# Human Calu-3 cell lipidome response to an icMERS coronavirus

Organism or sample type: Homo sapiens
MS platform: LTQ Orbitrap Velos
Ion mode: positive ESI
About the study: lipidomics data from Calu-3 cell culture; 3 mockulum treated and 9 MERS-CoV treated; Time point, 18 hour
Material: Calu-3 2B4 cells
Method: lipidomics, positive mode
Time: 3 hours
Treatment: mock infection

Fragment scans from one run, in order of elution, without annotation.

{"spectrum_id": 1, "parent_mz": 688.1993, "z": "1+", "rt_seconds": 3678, "peak_list": [[343.0154, 100], [361.0262, 79], [357.0676, 64], [221.0844, 47], [344.0160, 45], [149.0448, 44], [342.0187, 39], [345.0129, 38], [223.0806, 35], [363.0238, 35], [362.0263, 34], [341.0170, 33], [431.0873, 33], [433.0847, 30]]}

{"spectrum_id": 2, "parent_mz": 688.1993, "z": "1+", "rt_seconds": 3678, "peak_list": [[431.1665, 100], [433.1424, 87], [432.1506, 56], [430.1451, 24], [357.1176, 22], [429.1433, 16], [343.0663, 14], [359.0770, 11], [356.1145, 9], [358.0965, 8], [671.6727, 8], [342.1075, 7], [344.0504, 6], [345.0869, 6]]}

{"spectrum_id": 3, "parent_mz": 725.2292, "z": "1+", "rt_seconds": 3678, "peak_list": [[364.2943, 100], [365.2797, 37], [361.3213, 34], [681.6702, 28], [707.7976, 26], [666.5923, 24], [600.6806, 21], [706.6911, 17], [601.6176, 16], [362.3158, 14], [682.6976, 13], [627.6946, 12], [578.6899, 5]]}

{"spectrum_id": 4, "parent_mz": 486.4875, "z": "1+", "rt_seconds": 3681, "peak_list": [[486.4922, 100], [468.4132, 32], [469.4731, 25], [451.2994, 11], [443.2802, 9], [149.0678, 8], [317.3416, 8], [427.1721, 8], [193.2044, 5], [448.4968, 4], [455.4203, 4], [334.1815, 4], [245.1459, 4], [421.4656, 4]]}

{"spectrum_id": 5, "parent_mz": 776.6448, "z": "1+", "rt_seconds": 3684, "peak_list": [[184.0444, 100], [652.7276, 57], [185.0287, 20], [186.0169, 4]]}

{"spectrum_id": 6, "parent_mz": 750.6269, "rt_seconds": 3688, "peak_list": [[184.0735, 100], [185.0771, 25], [626.5844, 14], [186.0777, 10]]}

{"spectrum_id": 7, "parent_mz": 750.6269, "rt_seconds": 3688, "peak_list": [[184.0389, 100], [626.7117, 25], [185.0290, 24], [185.9956, 8]]}

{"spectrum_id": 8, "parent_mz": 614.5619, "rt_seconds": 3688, "peak_list": [[357.0682, 100], [614.5620, 80], [359.0666, 64], [358.0689, 49], [221.0861, 18], [356.0680, 17], [355.0700, 17], [223.0818, 16], [264.2686, 12], [283.0476, 10], [151.0431, 9], [403.9855, 9], [221.1378, 9], [149.0443, 8]]}

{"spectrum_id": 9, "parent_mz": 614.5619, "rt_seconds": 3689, "peak_list": [[597.5463, 100], [579.6047, 80], [314.2384, 32], [357.0233, 31], [340.2744, 29], [341.2396, 24], [358.0630, 21], [315.3325, 21], [359.0471, 19], [313.3386, 18], [596.5178, 15], [339.2691, 13], [356.0822, 8], [355.1896, 8]]}

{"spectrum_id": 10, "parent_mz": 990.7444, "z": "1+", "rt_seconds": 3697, "peak_list": [[972.8633, 100], [648.8478, 34], [810.9120, 25], [407.2154, 18], [930.9207, 17], [960.0358, 16], [828.4999, 15], [973.9634, 15], [630.8711, 13], [606.2959, 12], [961.4608, 11], [377.3755, 10], [351.1744, 10], [327.3641, 7]]}

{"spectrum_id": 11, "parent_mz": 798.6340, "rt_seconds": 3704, "peak_list": [[738.7211, 100], [617.7892, 54], [739.6793, 33], [635.7781, 24], [184.0368, 24], [618.7530, 20], [616.8782, 12], [737.8282, 11], [636.7680, 9], [619.7863, 5], [634.8851, 5]]}

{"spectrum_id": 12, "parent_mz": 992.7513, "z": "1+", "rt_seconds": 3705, "peak_list": [[974.9698, 100], [933.7731, 59], [975.8587, 46], [957.7855, 33], [956.5475, 25], [932.7680, 22], [649.7812, 20], [309.2675, 20], [631.8100, 19], [810.8599, 17], [609.7421, 17], [635.5801, 16], [608.4862, 16], [622.6069, 16]]}

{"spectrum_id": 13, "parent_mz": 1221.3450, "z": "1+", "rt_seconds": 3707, "peak_list": [[1187.4076, 100], [1186.7462, 31], [1185.7697, 28], [429.1393, 25], [355.0573, 25], [505.1533, 22], [282.0297, 20], [358.8528, 19], [373.1736, 18], [431.1547, 16], [268.9362, 15], [798.8744, 14], [341.1489, 13], [430.0635, 11]]}

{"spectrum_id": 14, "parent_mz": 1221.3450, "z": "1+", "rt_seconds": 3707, "peak_list": [[1186.5131, 100], [429.1448, 28], [504.3632, 27], [1185.7704, 24], [355.3082, 24], [430.2336, 21], [503.2471, 20], [1058.6782, 19], [266.1194, 18], [1059.8949, 15], [796.8419, 11], [264.9767, 11], [1121.0072, 9], [936.4036, 9]]}

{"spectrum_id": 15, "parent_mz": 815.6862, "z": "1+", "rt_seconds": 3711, "peak_list": [[183.9526, 100], [184.9334, 25], [797.6918, 21], [185.9516, 8], [630.6142, 5]]}

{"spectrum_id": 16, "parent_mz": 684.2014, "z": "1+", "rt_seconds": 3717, "peak_list": [[341.0175, 100], [359.0285, 72], [221.0843, 52], [149.0448, 49], [225.0430, 40], [285.0096, 35], [355.0699, 30], [281.0512, 24], [400.9844, 22], [266.9988, 19], [239.0949, 16], [299.0616, 16], [147.0656, 15], [207.0324, 15]]}

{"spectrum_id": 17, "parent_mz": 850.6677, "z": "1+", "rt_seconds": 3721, "peak_list": [[709.6793, 100], [183.9967, 88], [791.6788, 17], [651.6706, 5], [790.8073, 4]]}

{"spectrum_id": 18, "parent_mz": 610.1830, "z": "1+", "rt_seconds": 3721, "peak_list": [[355.0703, 100], [221.0846, 36], [285.0099, 28], [281.0513, 22], [400.9848, 18], [149.0450, 18], [299.0621, 16], [266.9991, 15], [239.0952, 11], [415.0370, 10], [418.9960, 6], [344.9774, 5], [147.0657, 5]]}

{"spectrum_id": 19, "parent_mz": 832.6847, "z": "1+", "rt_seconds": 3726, "peak_list": [[474.4525, 100], [446.4160, 46], [472.4282, 25], [814.7728, 18], [359.3205, 14], [387.3526, 10], [773.6342, 6], [633.7700, 6], [691.7878, 5], [482.0410, 5], [647.7473, 5]]}

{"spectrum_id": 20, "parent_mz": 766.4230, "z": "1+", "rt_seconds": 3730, "peak_list": [[184.0735, 100], [164.0083, 25], [120.9661, 20], [723.5297, 18], [146.9820, 16], [668.4753, 12], [707.4968, 7], [603.5753, 7], [279.2692, 6], [95.0854, 5], [294.3155, 5], [625.5610, 5], [321.3170, 4], [307.2995, 4]]}

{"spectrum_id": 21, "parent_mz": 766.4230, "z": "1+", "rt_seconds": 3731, "peak_list": [[723.6176, 100], [707.6151, 52], [668.5579, 20], [625.5994, 17], [183.9778, 15], [748.7045, 5], [643.6226, 4]]}

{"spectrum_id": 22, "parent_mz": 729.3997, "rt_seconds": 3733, "peak_list": [[712.2791, 100], [353.3344, 40], [352.3782, 36], [391.4036, 17], [710.7593, 15], [334.3839, 12], [342.9332, 11], [342.0994, 10], [390.3994, 10], [335.2905, 8], [669.4742, 8], [697.5222, 8], [393.4465, 7], [606.6910, 5]]}

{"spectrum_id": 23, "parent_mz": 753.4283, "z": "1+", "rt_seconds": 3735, "peak_list": [[628.6753, 100], [629.6768, 84], [709.6021, 73], [392.2979, 72], [393.3240, 61], [710.5975, 56], [735.6651, 25], [612.7293, 20], [362.2692, 20], [655.6403, 14], [361.2734, 13], [364.2942, 12], [414.3615, 11], [365.2852, 8]]}

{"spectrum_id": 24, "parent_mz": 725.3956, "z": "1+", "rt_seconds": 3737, "peak_list": [[351.3675, 100], [708.3127, 57], [340.0038, 24], [333.3957, 21]]}

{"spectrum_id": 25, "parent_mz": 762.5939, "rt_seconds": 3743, "peak_list": [[183.9930, 100], [577.7131, 16], [184.9791, 12], [621.6692, 7], [664.6705, 4]]}

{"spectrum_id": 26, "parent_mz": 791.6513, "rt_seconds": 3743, "peak_list": [[183.9964, 100], [606.6533, 45], [184.9950, 15], [605.6353, 5], [773.8672, 5]]}

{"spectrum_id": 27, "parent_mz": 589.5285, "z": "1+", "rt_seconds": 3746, "peak_list": [[307.2991, 100], [95.0851, 67], [531.4589, 59], [97.1006, 58], [135.1167, 52], [111.1169, 50], [109.1010, 49], [93.0705, 38], [410.7683, 33], [153.1583, 33], [123.1176, 33], [477.4811, 32], [173.9904, 31], [128.8654, 31]]}

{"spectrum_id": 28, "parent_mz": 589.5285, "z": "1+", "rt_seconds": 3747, "peak_list": [[571.6035, 100], [307.3740, 33], [572.6371, 27], [531.4823, 22], [553.6699, 12], [501.4732, 11], [529.5811, 7], [279.2948, 6], [573.4623, 6], [557.8014, 5], [507.7993, 5], [580.2194, 5], [265.2810, 5], [403.4708, 5]]}

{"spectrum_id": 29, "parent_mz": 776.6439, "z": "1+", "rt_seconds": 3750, "peak_list": [[183.9944, 100], [184.9856, 23], [652.6760, 16], [185.9599, 7]]}

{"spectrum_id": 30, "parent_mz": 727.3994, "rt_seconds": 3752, "peak_list": [[710.1285, 100], [351.3962, 68], [668.5623, 24], [352.3971, 21], [364.3716, 19], [340.0975, 18], [365.2896, 15], [667.5948, 14], [342.0768, 13], [683.7879, 13], [335.3947, 13], [333.4073, 13], [708.7170, 12], [586.7064, 10]]}

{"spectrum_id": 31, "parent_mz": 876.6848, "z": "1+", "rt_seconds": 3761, "peak_list": [[876.6906, 100], [184.0736, 52]]}

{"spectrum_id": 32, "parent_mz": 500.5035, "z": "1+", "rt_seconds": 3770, "peak_list": [[482.3972, 100], [483.4917, 99], [484.3800, 23], [440.3336, 19], [470.7761, 16], [441.3944, 15], [465.4466, 15], [442.5349, 15], [438.5032, 15], [424.3892, 14], [422.9326, 13], [353.2399, 12], [139.1098, 11], [359.4079, 11]]}

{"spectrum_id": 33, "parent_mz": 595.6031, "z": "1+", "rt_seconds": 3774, "peak_list": [[310.3648, 100], [311.3389, 56], [328.3741, 27], [327.3757, 15], [577.6885, 14], [329.3653, 14], [312.3221, 8], [576.6576, 5]]}

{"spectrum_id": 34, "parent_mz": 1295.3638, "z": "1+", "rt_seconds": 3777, "peak_list": [[1261.3885, 100], [505.4312, 34], [882.2531, 34], [965.9683, 31], [341.0249, 28], [719.3165, 26], [577.2615, 23], [355.0492, 20], [996.7947, 20], [1183.2064, 20], [356.4333, 19], [1213.9595, 18], [1236.3311, 17], [1194.2561, 17]]}

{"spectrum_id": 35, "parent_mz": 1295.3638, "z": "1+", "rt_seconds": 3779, "peak_list": [[1260.2275, 100], [429.2137, 41], [355.2117, 18], [503.3273, 15], [1277.5876, 14], [504.2174, 14], [341.0948, 12], [1278.3484, 12], [865.6221, 11], [847.7711, 11], [430.1225, 9], [1252.3353, 9], [445.2493, 8], [1258.8158, 8]]}

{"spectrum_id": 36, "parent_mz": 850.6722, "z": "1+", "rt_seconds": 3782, "peak_list": [[850.6741, 100], [184.0735, 32]]}

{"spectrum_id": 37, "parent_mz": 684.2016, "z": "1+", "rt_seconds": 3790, "peak_list": [[341.0179, 100], [359.0287, 71], [221.0845, 55], [149.0450, 47], [225.0432, 40], [285.0099, 33], [355.0702, 30], [281.0513, 25], [400.9851, 22], [299.0621, 18], [266.9992, 18], [239.0952, 14], [207.0327, 14], [147.0657, 14]]}

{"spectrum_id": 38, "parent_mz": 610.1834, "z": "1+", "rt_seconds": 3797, "peak_list": [[355.0703, 100], [221.0846, 34], [285.0099, 30], [281.0515, 24], [400.9849, 18], [149.0450, 17], [299.0620, 16], [266.9991, 15], [239.0953, 10], [415.0372, 10], [147.0657, 5], [418.9952, 5], [344.9768, 4]]}

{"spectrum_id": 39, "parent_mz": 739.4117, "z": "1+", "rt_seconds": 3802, "peak_list": [[365.3459, 100], [722.2419, 60], [347.3229, 29], [339.9208, 26], [618.6288, 14], [640.6000, 13], [619.6263, 12], [592.5556, 9], [614.5862, 9], [641.5573, 6], [720.8436, 6]]}

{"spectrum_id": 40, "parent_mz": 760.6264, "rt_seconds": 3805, "peak_list": [[619.6545, 100], [184.0018, 31], [421.3727, 20], [505.1368, 17], [420.3638, 14], [393.3270, 13], [281.0084, 12], [422.3787, 11], [392.3055, 11], [365.2859, 11], [364.2863, 10], [742.6505, 10], [283.0140, 8], [504.1710, 7]]}

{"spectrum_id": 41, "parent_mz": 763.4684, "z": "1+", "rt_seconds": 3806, "peak_list": [[407.4415, 100], [184.0132, 42], [389.4780, 38], [746.3438, 33], [322.0426, 23], [621.7228, 15], [622.7244, 10], [506.1740, 8], [185.0237, 6], [283.0458, 6], [508.2236, 5], [507.1842, 5], [620.7597, 5], [744.8807, 5]]}

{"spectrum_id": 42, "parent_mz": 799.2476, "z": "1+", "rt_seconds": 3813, "peak_list": [[184.0217, 100], [739.6780, 92], [740.6642, 20], [658.8459, 15], [738.7892, 14], [657.7470, 14], [781.8295, 12], [780.7852, 8], [185.1035, 5]]}

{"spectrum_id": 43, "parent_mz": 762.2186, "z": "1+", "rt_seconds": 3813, "peak_list": [[620.6766, 100], [184.0009, 62], [505.1596, 40], [507.1373, 40], [283.0292, 36], [621.6593, 30], [281.0140, 28], [506.1636, 25], [431.1893, 24], [282.0224, 18], [433.0626, 17], [284.0344, 14], [432.1170, 13], [619.8338, 13]]}

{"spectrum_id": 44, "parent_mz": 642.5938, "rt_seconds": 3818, "peak_list": [[624.6187, 100], [264.2693, 13], [292.3028, 10], [285.2999, 8], [622.6155, 6], [369.3023, 6], [402.8646, 6], [247.2785, 5], [383.3206, 5], [513.7523, 5]]}

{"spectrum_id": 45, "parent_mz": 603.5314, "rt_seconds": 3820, "peak_list": [[585.5626, 100]]}

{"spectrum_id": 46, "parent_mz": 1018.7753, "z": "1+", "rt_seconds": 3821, "peak_list": [[1000.8777, 100], [958.9134, 69], [676.7607, 44], [407.2496, 42], [856.8070, 42], [959.7115, 33], [878.7385, 32], [690.4858, 25], [680.4122, 22], [990.2102, 20], [757.8010, 19], [855.6663, 18], [962.6541, 17], [779.7441, 17]]}

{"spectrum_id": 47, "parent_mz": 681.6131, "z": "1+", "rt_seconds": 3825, "peak_list": [[663.5733, 100], [664.6281, 38], [537.6498, 23], [311.2993, 18], [673.0027, 16], [625.4604, 16], [341.3568, 15], [583.5091, 12], [623.5787, 10], [293.2730, 10], [563.6837, 8], [385.3942, 8], [535.7054, 7], [395.3901, 6]]}

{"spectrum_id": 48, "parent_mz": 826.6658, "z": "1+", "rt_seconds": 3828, "peak_list": [[184.0105, 100], [646.7363, 94], [767.7089, 70], [645.7555, 41], [664.8274, 40], [685.6945, 38], [766.7139, 25], [663.7531, 17], [627.6318, 16], [644.7182, 13], [648.8410, 9], [634.8316, 6], [647.7607, 5], [662.7658, 4]]}

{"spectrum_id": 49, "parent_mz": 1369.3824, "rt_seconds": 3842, "peak_list": [[429.1345, 100], [1334.4452, 68], [356.1368, 57], [1333.7823, 56], [1333.0393, 31], [445.0871, 24], [822.5704, 24], [504.4949, 21], [577.2801, 19], [1351.0505, 17], [361.4000, 16], [355.0442, 16], [341.1782, 15], [848.5765, 14]]}

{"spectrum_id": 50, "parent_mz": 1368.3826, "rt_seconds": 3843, "peak_list": [[1333.4008, 100], [355.0672, 34], [1332.7052, 32], [429.1950, 17], [821.5909, 17], [871.7894, 14], [547.7253, 12], [445.1490, 11], [371.2118, 10], [822.5975, 9], [548.4281, 9], [899.3894, 7], [503.1554, 7], [519.2354, 7]]}

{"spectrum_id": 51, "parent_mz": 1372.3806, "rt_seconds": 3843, "peak_list": [[1336.9175, 100], [1337.6760, 72], [429.2246, 63], [876.8132, 41], [356.1663, 36], [536.6195, 28], [1239.6377, 26], [1098.7117, 26], [430.2689, 22], [1353.8646, 19], [358.9512, 18], [1210.1326, 17], [1320.8092, 17], [432.1834, 17]]}

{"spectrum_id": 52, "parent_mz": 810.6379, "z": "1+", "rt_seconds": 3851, "peak_list": [[751.6006, 100], [669.6703, 93], [474.4129, 73], [392.3146, 28], [750.7836, 16], [792.6974, 16], [419.3751, 14], [630.6910, 13], [627.6306, 10], [337.2772, 9], [472.4176, 9], [420.3485, 9], [446.3424, 8], [449.3864, 7]]}

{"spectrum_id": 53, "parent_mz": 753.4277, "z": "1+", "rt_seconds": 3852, "peak_list": [[379.4135, 100], [736.3270, 37], [361.4390, 33], [340.0352, 20]]}

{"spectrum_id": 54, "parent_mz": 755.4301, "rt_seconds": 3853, "peak_list": [[379.4642, 100], [738.3738, 88], [381.4483, 83], [361.4299, 40], [340.1174, 24], [342.1723, 23], [362.4343, 13], [736.8376, 10], [341.2077, 5]]}

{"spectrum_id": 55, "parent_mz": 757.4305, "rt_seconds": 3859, "peak_list": [[380.4465, 100], [739.8676, 93], [697.5817, 82], [740.5591, 61], [363.3629, 36], [698.6826, 34], [379.4434, 29], [429.2840, 26], [342.1670, 23], [343.0287, 19], [747.9707, 19], [280.7660, 17], [361.6681, 17], [714.8259, 15]]}

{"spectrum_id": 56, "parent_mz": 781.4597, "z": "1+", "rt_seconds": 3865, "peak_list": [[640.6937, 100], [656.7399, 83], [737.6207, 72], [738.6520, 42], [721.5953, 26], [639.7123, 25], [722.6735, 21], [683.7488, 21], [657.7488, 19], [655.7590, 11], [392.3351, 11], [420.3326, 11], [421.4424, 11], [763.7894, 10]]}

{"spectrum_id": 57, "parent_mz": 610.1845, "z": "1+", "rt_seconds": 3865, "peak_list": [[355.0705, 100], [221.0847, 31], [285.0100, 21], [281.0515, 20], [400.9850, 15], [149.0450, 14], [299.0622, 14], [266.9994, 12], [239.0954, 10], [415.0374, 10], [418.9958, 5], [147.0659, 4]]}

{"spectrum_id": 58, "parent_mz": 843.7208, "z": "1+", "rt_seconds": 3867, "peak_list": [[682.7171, 100], [659.6301, 45], [183.9747, 28], [826.8423, 13], [785.5909, 8], [185.0341, 5]]}

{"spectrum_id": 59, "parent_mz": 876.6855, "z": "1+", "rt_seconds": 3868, "peak_list": [[735.6722, 100], [183.9579, 47], [833.6303, 21], [734.6758, 12], [691.7125, 11], [832.6761, 11], [817.6794, 10], [816.6870, 8]]}

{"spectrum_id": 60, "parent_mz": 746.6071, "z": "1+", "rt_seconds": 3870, "peak_list": [[183.9630, 100], [605.5793, 45], [434.4460, 7], [728.8022, 5]]}

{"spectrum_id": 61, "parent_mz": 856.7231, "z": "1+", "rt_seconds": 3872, "peak_list": [[838.7975, 100], [813.8106, 48], [715.8733, 42], [676.8718, 30], [184.0589, 29], [797.7803, 28], [714.9026, 10], [839.4540, 9], [713.7174, 7], [796.8470, 6], [733.7439, 6], [694.9046, 5], [769.4644, 5], [837.4612, 5]]}

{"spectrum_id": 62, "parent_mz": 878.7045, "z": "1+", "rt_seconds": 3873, "peak_list": [[878.7067, 100], [184.0737, 20], [512.3565, 2], [716.6539, 1], [125.0000, 1], [185.0773, 1]]}

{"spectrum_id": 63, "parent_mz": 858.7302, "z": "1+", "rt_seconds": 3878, "peak_list": [[815.6573, 100], [474.3857, 45], [840.8379, 31], [717.7856, 22], [183.9686, 22], [673.6385, 18], [799.7106, 15], [659.7737, 8], [735.7808, 8], [816.8106, 8], [798.4700, 7], [496.4530, 5], [483.3364, 4]]}

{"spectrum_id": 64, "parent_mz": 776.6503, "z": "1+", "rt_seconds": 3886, "peak_list": [[183.9667, 100], [635.6805, 7], [184.9254, 7], [591.6131, 6], [392.3096, 5]]}

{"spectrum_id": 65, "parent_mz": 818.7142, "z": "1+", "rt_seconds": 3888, "peak_list": [[183.9983, 100], [185.0075, 16], [800.8275, 13]]}

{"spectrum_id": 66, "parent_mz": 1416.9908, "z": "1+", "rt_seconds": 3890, "peak_list": [[1398.2281, 100], [1399.2264, 55], [1371.4396, 34], [1273.3035, 29], [869.6495, 27], [1304.7668, 26], [779.9105, 25], [870.4573, 23], [492.5314, 23], [929.1849, 21], [1325.6442, 21], [823.4187, 20], [1163.0397, 18], [735.6027, 17]]}

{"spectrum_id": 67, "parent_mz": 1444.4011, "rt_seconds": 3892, "peak_list": [[869.5950, 100], [871.6224, 92], [853.5188, 71], [897.6932, 68], [851.5300, 65], [843.5879, 57], [879.5172, 43], [870.5625, 35], [825.5233, 31], [872.6301, 27], [844.4919, 19], [852.5040, 15], [854.5796, 15], [1409.4650, 14]]}

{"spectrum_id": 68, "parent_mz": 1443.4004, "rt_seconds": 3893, "peak_list": [[869.4141, 100], [871.4927, 85], [897.5677, 58], [843.4946, 57], [851.4474, 52], [853.4343, 39], [1408.3043, 26], [825.4767, 24], [879.5747, 19], [573.5271, 15], [575.6765, 14], [429.0928, 11], [1189.8247, 10], [895.5427, 9]]}

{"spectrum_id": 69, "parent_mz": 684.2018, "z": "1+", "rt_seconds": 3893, "peak_list": [[341.0178, 100], [359.0287, 77], [221.0845, 54], [149.0449, 50], [225.0431, 43], [285.0098, 38], [355.0703, 29], [281.0516, 27], [400.9845, 21], [266.9992, 20], [299.0620, 19], [147.0656, 18], [239.0953, 16], [207.0327, 15]]}

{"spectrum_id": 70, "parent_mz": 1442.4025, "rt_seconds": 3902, "peak_list": [[1407.3059, 100], [1386.1910, 54], [1423.7302, 43], [503.1974, 43], [1304.9716, 43], [1274.5592, 43], [825.8253, 42], [851.7417, 41], [1282.4923, 30], [325.0396, 29], [848.7589, 28], [1110.6396, 27], [758.5853, 26], [1424.6089, 25]]}

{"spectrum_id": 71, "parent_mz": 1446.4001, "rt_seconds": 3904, "peak_list": [[873.5935, 100], [871.6871, 72], [847.6279, 72], [845.5520, 49], [872.6138, 42], [899.4978, 42], [1411.4139, 40], [898.5892, 39], [854.7417, 31], [599.7189, 31], [848.5629, 29], [849.5828, 29], [827.5663, 26], [843.6323, 25]]}

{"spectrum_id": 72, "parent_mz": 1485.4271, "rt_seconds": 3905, "peak_list": [[1467.3848, 100], [864.6074, 89], [1073.9630, 70], [884.7241, 61], [1400.0228, 58], [836.7061, 56], [912.6703, 51], [1424.7130, 51], [590.5137, 50], [900.5950, 49], [896.5505, 47], [891.6261, 42], [1423.2975, 38], [1229.6145, 37]]}

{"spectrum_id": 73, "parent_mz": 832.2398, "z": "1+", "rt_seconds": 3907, "peak_list": [[355.0706, 100], [221.0847, 44], [281.0516, 44], [184.0737, 34], [299.0623, 29], [149.0451, 28], [341.0182, 25], [415.0376, 23], [359.0291, 18], [285.0101, 18], [239.0954, 15], [225.0434, 15], [400.9853, 12], [266.9993, 10]]}

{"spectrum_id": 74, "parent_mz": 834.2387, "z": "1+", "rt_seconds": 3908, "peak_list": [[355.0704, 100], [221.0846, 75], [357.0678, 65], [281.0515, 59], [149.0450, 54], [356.0709, 50], [299.0621, 40], [184.0735, 36], [341.0180, 29], [285.0101, 29], [225.0433, 25], [283.0486, 22], [282.0518, 22], [239.0952, 22]]}

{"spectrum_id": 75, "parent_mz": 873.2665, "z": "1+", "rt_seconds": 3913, "peak_list": [[813.6841, 100], [599.6288, 92], [687.7725, 56], [184.0056, 51], [814.6595, 39], [854.9852, 39], [855.9070, 27], [829.9652, 25], [688.7444, 14], [185.0952, 13], [771.5906, 11], [856.7773, 7], [830.7575, 7], [713.9367, 7]]}

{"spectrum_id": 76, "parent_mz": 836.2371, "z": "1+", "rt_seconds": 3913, "peak_list": [[357.0678, 100], [355.0703, 55], [149.0449, 51], [356.0705, 48], [221.0847, 48], [283.0483, 44], [358.0677, 40], [281.0513, 31], [223.0813, 30], [299.0620, 26], [359.0648, 25], [282.0514, 25], [301.0589, 24], [343.0176, 24]]}

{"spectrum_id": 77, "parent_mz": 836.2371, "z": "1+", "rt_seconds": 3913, "peak_list": [[357.0659, 100], [356.0568, 53], [355.0672, 44], [358.0523, 40], [359.0671, 25], [792.6587, 20], [283.0295, 19], [777.6169, 18], [776.6341, 16], [474.4803, 15], [448.3782, 15], [431.1003, 15], [507.1205, 14], [505.1190, 14]]}

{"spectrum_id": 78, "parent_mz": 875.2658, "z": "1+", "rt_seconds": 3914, "peak_list": [[815.6965, 100], [816.6865, 56], [689.8534, 16], [601.6566, 12], [690.8579, 9], [831.6552, 9], [734.7462, 7], [733.6693, 6]]}

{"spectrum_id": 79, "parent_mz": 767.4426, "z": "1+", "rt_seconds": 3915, "peak_list": [[393.4080, 100], [750.2524, 44], [375.3809, 39], [339.9622, 19], [707.5431, 19], [642.6719, 16], [620.6619, 15], [708.5640, 11], [669.5453, 9], [643.7147, 8], [748.7081, 7], [626.5729, 6], [646.7936, 6], [668.7421, 5]]}

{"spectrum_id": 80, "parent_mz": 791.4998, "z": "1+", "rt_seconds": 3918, "peak_list": [[435.4604, 100], [417.4384, 55], [606.6337, 54], [322.0042, 24], [183.9799, 21], [774.5547, 16], [667.6940, 13], [605.6066, 10], [645.6580, 8], [773.8974, 8], [772.9122, 6], [693.7525, 5], [649.7123, 5], [650.5868, 4]]}

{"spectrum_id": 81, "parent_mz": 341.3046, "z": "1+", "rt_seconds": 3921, "peak_list": [[285.3186, 100], [267.3152, 53], [95.0164, 33], [97.0909, 28], [111.0141, 25], [81.1155, 23], [109.0960, 21], [123.0916, 21], [83.1074, 18], [137.0505, 16], [249.2460, 11], [151.0253, 10], [85.1000, 9], [323.3129, 6]]}

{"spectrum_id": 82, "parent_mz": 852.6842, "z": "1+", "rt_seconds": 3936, "peak_list": [[184.0350, 100], [711.7560, 62], [793.7402, 51], [792.7485, 42], [672.7744, 10], [690.8049, 4]]}

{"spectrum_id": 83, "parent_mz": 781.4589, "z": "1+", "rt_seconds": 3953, "peak_list": [[407.4419, 100], [389.4393, 38], [764.5037, 20], [340.0040, 17], [763.8815, 7]]}

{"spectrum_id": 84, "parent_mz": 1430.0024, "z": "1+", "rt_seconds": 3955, "peak_list": [[576.7153, 100], [1411.5200, 48], [577.4937, 42], [1137.2919, 29], [575.8298, 28], [860.6768, 22], [1394.3451, 21], [549.5840, 21], [578.5225, 20], [850.0432, 19], [1397.0544, 19], [605.7073, 19], [853.5905, 18], [1412.3503, 18]]}

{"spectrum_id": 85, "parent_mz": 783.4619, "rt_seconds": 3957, "peak_list": [[407.4187, 100], [409.4132, 83], [408.4571, 83], [766.4479, 52], [389.4177, 40], [390.4122, 34], [391.4261, 33], [765.5711, 27], [723.5319, 18], [341.9387, 14], [339.9725, 13], [341.0880, 10], [724.5637, 10], [764.5807, 7]]}

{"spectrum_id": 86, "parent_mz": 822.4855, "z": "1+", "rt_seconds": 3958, "peak_list": [[183.9471, 100], [763.5980, 96], [804.8458, 9], [779.6741, 6], [549.6110, 5], [681.6293, 4], [724.6257, 4]]}

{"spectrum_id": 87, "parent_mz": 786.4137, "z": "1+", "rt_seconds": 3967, "peak_list": [[184.0734, 100], [395.3519, 27], [339.2893, 16], [786.4153, 13], [367.3210, 5], [392.2926, 5]]}

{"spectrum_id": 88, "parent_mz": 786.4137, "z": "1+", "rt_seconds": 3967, "peak_list": [[392.3672, 100], [448.4498, 56], [184.0243, 31], [395.4359, 28], [768.7977, 27], [420.4581, 18], [474.5698, 12], [364.3310, 11], [339.3548, 7], [476.4770, 7], [645.7774, 6], [367.3707, 5]]}

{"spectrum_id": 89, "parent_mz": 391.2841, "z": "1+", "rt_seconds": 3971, "peak_list": [[279.1257, 100], [148.9686, 96], [113.0515, 27], [167.0285, 19], [260.9978, 17], [71.0340, 13], [373.4298, 6], [294.3594, 5]]}

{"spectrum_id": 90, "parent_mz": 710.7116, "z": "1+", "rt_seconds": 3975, "peak_list": [[693.6264, 100], [710.7221, 74], [521.5682, 34], [692.7719, 33], [411.4257, 31], [493.4684, 29], [549.5908, 25], [465.5118, 23], [325.2004, 20], [439.4279, 20], [652.6116, 18], [423.4960, 18], [437.4137, 12], [451.4622, 10]]}

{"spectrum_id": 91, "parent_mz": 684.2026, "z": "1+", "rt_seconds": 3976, "peak_list": [[341.0177, 100], [359.0286, 68], [355.0702, 63], [221.0844, 43], [429.0884, 37], [149.0449, 25], [225.0431, 24], [281.0513, 18], [400.9847, 16], [285.0097, 16], [239.0952, 14], [299.0618, 12], [207.0325, 9], [266.9990, 9]]}
